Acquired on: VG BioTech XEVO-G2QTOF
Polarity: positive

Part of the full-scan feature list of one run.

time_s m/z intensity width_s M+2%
114 137.079 3.8e2 2 -
114 312.129 3.7e2 2 -
114 146.062 3.4e2 0 -
114 333.138 8.6e2 1 -
114 148.060 5.8e2 1 -
114 119.050 6.3e2 2 -
114 213.125 5.8e2 3 -
114 113.035 5.8e2 2 -
115 152.072 4.4e2 2 -
115 378.022 6.1e2 1 -
115 119.048 5.3e2 2 -
115 325.118 3.4e2 1 -
115 231.084 5.4e2 2 -
115 425.076 4.8e2 1 -
115 85.029 1.0e3 2 -
115 170.080 5.2e2 2 -
115 166.056 5.0e2 1 -
115 97.029 8.6e2 2 -
115 314.125 5.3e2 1 -
115 333.135 7.2e2 2 -
116 258.005 3.9e2 1 -
116 175.085 3.8e2 1 -
116 247.128 5.8e2 3 -
116 122.069 5.2e2 1 -
116 229.156 4.8e2 3 -
116 236.058 4.5e2 1 -
116 152.069 4.4e2 2 -
116 147.077 4.5e2 1 -
116 340.105 4.4e2 1 -
116 256.999 4.6e2 2 -
116 269.111 9.1e2 1 -
116 388.134 5.8e2 1 -
116 381.049 3.9e2 1 -
116 325.120 3.5e2 0 -
116 116.071 4.4e2 2 -
116 388.126 3.9e2 0 -
117 133.031 3.4e2 1 -
117 113.023 4.2e2 1 -
117 429.197 4.0e2 1 -
117 158.963 9.7e2 2 -
117 122.068 6.5e2 2 -
117 380.039 4.7e2 0 -
117 130.048 5.5e2 1 -
118 133.104 8.5e2 2 -
118 133.036 3.8e2 1 -
119 286.092 6.6e2 2 -
119 116.069 3.7e2 1 -
119 141.959 5.9e2 2 -
119 143.034 4.6e2 1 -
120 229.156 4.8e2 3 -
120 143.036 3.8e2 1 -
120 116.071 3.5e2 2 -
120 186.957 7.1e2 3 -
120 211.069 3.6e2 1 -
120 128.951 4.3e2 2 -
120 169.979 3.5e2 1 -
121 241.154 9.3e2 3 -
121 137.063 6.8e2 3 -
121 425.027 5.1e2 2 -
121 142.068 6.0e2 1 -
121 373.119 4.3e2 1 -
121 212.060 3.8e2 2 -
122 133.105 1.0e3 3 -
122 182.984 6.0e2 5 -
122 392.113 5.0e2 1 -
122 392.118 5.2e2 1 -
122 180.090 7.8e2 1 -
123 114.056 5.2e2 1 -
123 169.975 4.3e2 1 -
123 176.038 6.9e2 2 -
123 154.991 3.6e2 2 -
123 186.956 1.0e3 4 -
123 133.108 5.1e2 1 -
124 241.152 5.6e2 1 -
124 140.034 3.8e2 1 -
124 241.156 6.6e2 4 -
124 169.978 4.4e2 2 -
124 182.986 7.1e2 6 -
124 342.133 4.0e2 2 -
124 210.077 3.5e2 1 -
124 141.959 6.0e2 9 -
125 128.951 5.7e2 4 -
125 314.183 7.2e2 4 -
125 229.153 8.5e2 1 -
125 444.176 4.7e2 1 -
125 342.145 7.5e2 2 -
125 342.139 7.4e2 1 -
125 195.069 6.8e2 3 -
125 255.164 3.5e2 2 -
125 130.967 7.8e2 6 -
125 181.090 6.6e2 2 -
125 261.144 4.9e2 2 -
127 149.062 5.5e2 3 -
127 125.042 6.3e2 2 -
127 286.087 8.5e2 2 -
127 130.053 3.9e2 1 -
127 203.082 8.5e2 3 -
127 307.046 3.7e2 1 -
128 175.087 5.5e2 3 -
128 186.958 8.4e2 4 -
128 286.100 3.9e2 1 -
128 203.086 4.2e2 2 -
128 309.102 4.3e2 1 -
128 120.084 3.5e2 1 -
128 253.127 4.5e2 2 -
129 233.985 4.3e2 1 -
129 127.039 5.8e2 3 -
129 233.983 5.1e2 3 -
129 85.029 3.7e2 1 -
129 286.141 5.4e2 1 -
129 163.059 3.5e2 1 -
130 229.106 3.7e2 0 -
130 286.134 4.1e2 1 -
130 113.963 4.0e2 1 -
130 286.095 4.4e2 1 -
131 120.080 3.8e2 3 -
131 286.139 8.2e2 1 -
131 538.129 8.2e2 2 -
131 271.084 3.8e2 1 -
131 130.967 7.7e2 5 -
132 286.141 9.8e2 1 -
132 390.140 4.6e2 1 -
132 538.122 7.6e2 2 -
132 140.071 3.9e2 1 -
132 271.072 1.0e3 1 -
133 128.951 7.5e2 3 -
133 169.978 6.5e2 2 -
133 113.963 4.5e2 3 -
133 286.140 7.0e2 2 -
134 154.990 4.0e2 3 -
134 186.960 7.0e2 2 -
134 286.143 7.9e2 2 -
134 262.989 5.4e2 1 -
134 112.076 3.7e2 1 -
134 191.032 6.0e2 1 -
135 208.060 5.7e2 1 -
135 286.137 5.1e2 1 -
135 169.976 3.4e2 2 -
135 166.086 5.9e2 4 -
135 191.035 5.5e2 2 -
135 361.031 9.1e2 1 -
135 257.001 4.1e2 3 -
135 208.062 3.8e2 1 -
135 174.969 5.1e2 2 -
135 443.152 4.8e2 1 -
136 148.065 5.5e2 2 -
136 290.985 6.4e2 1 -
136 438.074 4.7e2 1 -
136 145.052 3.6e2 1 -
136 163.037 3.4e2 2 -
136 211.080 6.7e2 2 -
136 147.075 4.3e2 2 -
136 258.999 3.5e2 1 -
136 168.045 9.7e2 4 -
136 130.041 3.9e2 2 -
136 421.082 6.9e2 1 -
136 98.060 6.8e2 2 -
136 165.058 5.5e2 2 -
136 224.079 4.9e2 4 -
136 119.053 4.7e2 1 -
136 245.988 6.9e2 3 -
136 127.039 4.0e2 2 -
137 87.027 7.9e2 2 -
137 217.993 4.3e2 2 -
137 184.020 7.0e2 3 -
137 166.085 6.1e2 1 -
137 321.093 4.0e2 1 -
137 148.059 1.0e3 2 -
137 290.982 7.7e2 1 -
137 174.022 4.5e2 2 -
137 130.970 3.9e2 1 -
137 141.523 5.5e2 4 -
138 125.024 5.3e2 2 -
138 235.961 4.3e2 3 -
138 174.022 3.7e2 1 -
138 391.089 3.4e2 1 -
138 306.040 6.9e2 1 -
138 390.085 4.0e2 1 -
138 245.994 3.6e2 1 -
138 130.050 6.6e2 3 -
138 307.053 5.8e2 1 -
138 180.067 5.2e2 0 -
138 289.070 4.5e2 1 -
139 361.025 7.7e2 1 -
139 143.034 6.2e2 3 -
139 451.089 3.4e2 2 -
139 130.053 4.7e2 2 -
139 127.038 3.7e2 1 -
139 247.130 9.6e2 2 -
139 145.050 3.6e2 3 -
139 204.584 5.8e2 3 -
139 253.128 4.1e2 2 -
139 143.031 3.6e2 1 -
140 258.017 7.2e2 2 -
140 186.022 4.5e2 1 -
140 169.978 4.3e2 2 -
140 468.091 3.4e2 2 -
140 204.009 4.1e2 1 -
140 307.046 1.0e3 2 -
140 275.112 1.0e3 1 -
